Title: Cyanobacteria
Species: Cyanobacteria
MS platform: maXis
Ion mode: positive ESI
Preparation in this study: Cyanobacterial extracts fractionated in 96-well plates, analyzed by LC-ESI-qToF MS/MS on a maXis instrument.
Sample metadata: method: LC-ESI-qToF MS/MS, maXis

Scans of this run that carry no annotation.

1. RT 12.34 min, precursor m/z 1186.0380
(226.9499) 23; (227.9511) 7; (279.1881) 6; (294.9450) 7; (301.1575) 7; (430.9257) 12; (483.1342) 7; (521.5855) 6; (522.5968) 100; (522.7590) 6; (523.5943) 43; (524.6091) 10; (566.9031) 6; (584.9289) 6; (615.3815) 7; (624.8430) 8; (632.4232) 6; (685.4224) 9; (776.5402) 8; (981.4750) 6; (1015.3881) 7; (1186.0282) 10

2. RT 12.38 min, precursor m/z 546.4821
(108.1068) 66; (138.1570) 61; (142.9736) 55; (162.9841) 42; (260.3019) 53; (262.0423) 56; (275.2980) 51; (294.3159) 58; (305.2478) 53; (307.2543) 47; (344.9424) 58; (345.9709) 41; (469.1212) 47; (483.0979) 45; (511.4463) 53; (529.3826) 51; (530.6240) 41; (531.6297) 38; (543.5159) 38; (544.2560) 42; (544.5981) 100; (544.6655) 96

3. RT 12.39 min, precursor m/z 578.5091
(134.0905) 22; (158.9962) 22; (165.1258) 19; (227.0124) 46; (233.1780) 21; (262.3112) 23; (290.3509) 19; (333.3333) 19; (437.8008) 23; (491.4995) 20; (492.6635) 27; (493.6731) 24; (499.1014) 18; (507.4583) 51; (517.5643) 20; (534.6028) 24; (536.7405) 20; (546.9807) 24; (566.7558) 21; (576.3879) 19; (576.6299) 100; (576.9758) 20

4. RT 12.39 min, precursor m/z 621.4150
(159.0062) 27; (164.9614) 22; (178.1896) 24; (235.2190) 26; (264.3258) 23; (288.2716) 23; (352.9891) 22; (369.3269) 26; (379.2829) 100; (379.3128) 23; (393.2978) 30; (420.4008) 27; (468.2765) 28; (481.6814) 25; (524.4614) 23; (537.5714) 29; (583.6113) 30; (601.6486) 22; (602.5760) 22; (618.6174) 71; (618.7015) 44; (619.5667) 34

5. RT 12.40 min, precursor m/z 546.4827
(105.0939) 33; (119.1131) 28; (129.0967) 26; (164.1449) 30; (241.9832) 33; (243.2699) 25; (248.2754) 25; (262.3032) 33; (284.1432) 27; (343.3064) 31; (345.2866) 28; (366.9812) 25; (431.0172) 26; (479.4294) 35; (505.4269) 30; (517.3466) 25; (526.5556) 28; (531.6215) 31; (543.6906) 25; (544.5065) 28; (544.6229) 38; (544.6757) 100

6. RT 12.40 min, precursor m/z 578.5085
(227.0014) 29; (256.3217) 60; (262.9273) 33; (371.3143) 32; (440.0358) 26; (444.1081) 26; (492.5721) 31; (492.6703) 44; (507.4652) 47; (508.4836) 42; (560.6327) 46; (561.6142) 26; (562.6523) 27; (566.7602) 28; (574.8879) 41; (575.4512) 25; (575.6115) 44; (575.7504) 30; (576.4998) 31; (576.5548) 26; (576.6286) 100; (576.6797) 29

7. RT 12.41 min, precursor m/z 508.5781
(95.1092) 75; (159.0011) 69; (184.9295) 66; (222.8001) 100; (227.0152) 100; (264.3317) 89; (265.3319) 56; (266.3096) 62; (376.3484) 62; (453.8893) 64; (506.6758) 48

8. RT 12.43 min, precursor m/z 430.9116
(66.0770) 7; (159.0032) 18; (226.0890) 8; (227.0061) 100; (228.0102) 4; (363.0137) 7; (428.4128) 6; (428.4457) 9; (429.4057) 6

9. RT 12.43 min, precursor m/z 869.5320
(149.0585) 5; (227.0009) 6; (228.0052) 5; (259.1401) 6; (281.1376) 4; (497.4286) 13; (546.4438) 11; (567.0222) 7; (593.4128) 6; (615.5807) 6; (645.6534) 6; (799.7261) 7; (801.7383) 100; (802.7425) 69; (802.8450) 5; (803.7418) 18; (805.7204) 5; (824.7224) 9; (825.7402) 6; (865.7044) 6; (866.8740) 6; (867.8256) 5

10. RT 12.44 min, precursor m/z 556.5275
(96.1075) 36; (200.1846) 45; (216.1571) 37; (218.9774) 48; (227.0058) 43; (234.7882) 38; (264.3279) 100; (265.3268) 36; (280.2505) 68; (282.3493) 67; (284.3503) 41; (335.1595) 37; (427.1694) 36; (431.0206) 37; (513.6262) 36; (536.6222) 72; (537.6393) 95; (538.6537) 44; (553.0249) 38; (554.5317) 39; (554.6411) 49; (554.7676) 39

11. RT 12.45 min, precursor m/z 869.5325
(187.2144) 5; (226.9527) 9; (362.9234) 6; (469.2109) 4; (497.3102) 16; (498.3170) 5; (533.2446) 5; (537.2992) 4; (545.2988) 8; (726.0927) 5; (777.3704) 5; (799.5389) 6; (801.5478) 100; (801.6395) 7; (802.5514) 51; (803.5549) 17; (804.5713) 10; (824.5386) 8; (866.5200) 5; (866.6760) 4; (867.5767) 6; (867.7154) 5

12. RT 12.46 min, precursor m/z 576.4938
(220.1757) 9; (243.9447) 8; (254.2793) 8; (267.2892) 8; (273.1686) 8; (302.1811) 9; (309.1789) 10; (310.2227) 9; (310.8997) 8; (315.3761) 9; (491.5312) 9; (492.5474) 9; (493.5676) 8; (507.3389) 8; (532.4240) 8; (535.3212) 10; (558.4481) 8; (573.4062) 11; (573.4916) 11; (574.3349) 8; (574.4703) 16; (576.4965) 100

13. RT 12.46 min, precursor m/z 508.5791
(137.1360) 8; (235.1319) 8; (242.2486) 9; (254.2793) 6; (256.2769) 6; (261.1230) 6; (266.1255) 8; (266.2716) 6; (270.3109) 8; (282.3032) 7; (284.2928) 6; (302.3022) 6; (308.2941) 6; (336.7978) 7; (371.1639) 6; (441.2922) 7; (467.3890) 7; (475.2358) 6; (494.4944) 30; (506.3666) 8; (506.4785) 7; (508.5801) 100

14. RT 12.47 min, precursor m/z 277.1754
(194.0042) 6; (212.0159) 9; (235.1288) 7; (236.0606) 7; (238.0461) 7; (254.0604) 15; (261.1359) 7; (275.1206) 8; (275.1700) 5; (277.1774) 100

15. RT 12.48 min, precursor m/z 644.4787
(158.9654) 7; (169.0813) 8; (258.1180) 8; (280.2302) 8; (284.2963) 9; (439.1663) 9; (507.3365) 9; (510.8594) 9; (534.6165) 8; (556.5164) 9; (558.4854) 8; (560.4674) 8; (569.3941) 8; (576.4940) 100; (577.4901) 52; (578.4584) 9; (578.5021) 17; (598.4782) 21; (611.4136) 8; (627.5479) 9; (641.4198) 8; (642.5369) 10

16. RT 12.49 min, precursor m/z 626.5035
(180.0644) 8; (193.2037) 10; (194.1898) 7; (264.2746) 8; (296.3243) 10; (311.2938) 34; (312.3083) 8; (340.3574) 18; (346.1652) 8; (358.8891) 8; (360.7693) 9; (362.9249) 7; (379.1861) 7; (380.2061) 9; (556.4835) 9; (557.3430) 8; (558.4843) 100; (559.4868) 47; (560.4950) 16; (624.4888) 8; (624.6276) 18; (626.5073) 47

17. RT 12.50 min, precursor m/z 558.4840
(149.0179) 1; (158.9678) 1; (252.2739) 1; (253.2703) 1; (262.2518) 1; (264.2657) 3; (265.2681) 3; (270.2909) 1; (273.2603) 2; (279.1864) 1; (301.1782) 1; (303.3097) 1; (333.1982) 1; (350.3062) 1; (408.2838) 1; (415.7740) 1; (512.1600) 1; (519.4988) 4; (537.5031) 3; (553.5405) 1; (556.8276) 1; (558.4861) 100

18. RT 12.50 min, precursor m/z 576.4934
(94.0662) 3; (142.9462) 3; (174.1131) 3; (226.9499) 2; (254.2790) 3; (263.2304) 3; (296.2008) 2; (363.1774) 2; (380.3961) 3; (441.2916) 2; (442.2119) 2; (466.9453) 3; (475.2569) 3; (492.5417) 3; (507.3404) 3; (510.5577) 2; (558.4474) 3; (573.3857) 4; (573.4330) 4; (574.0099) 2; (574.3998) 2; (576.4948) 100
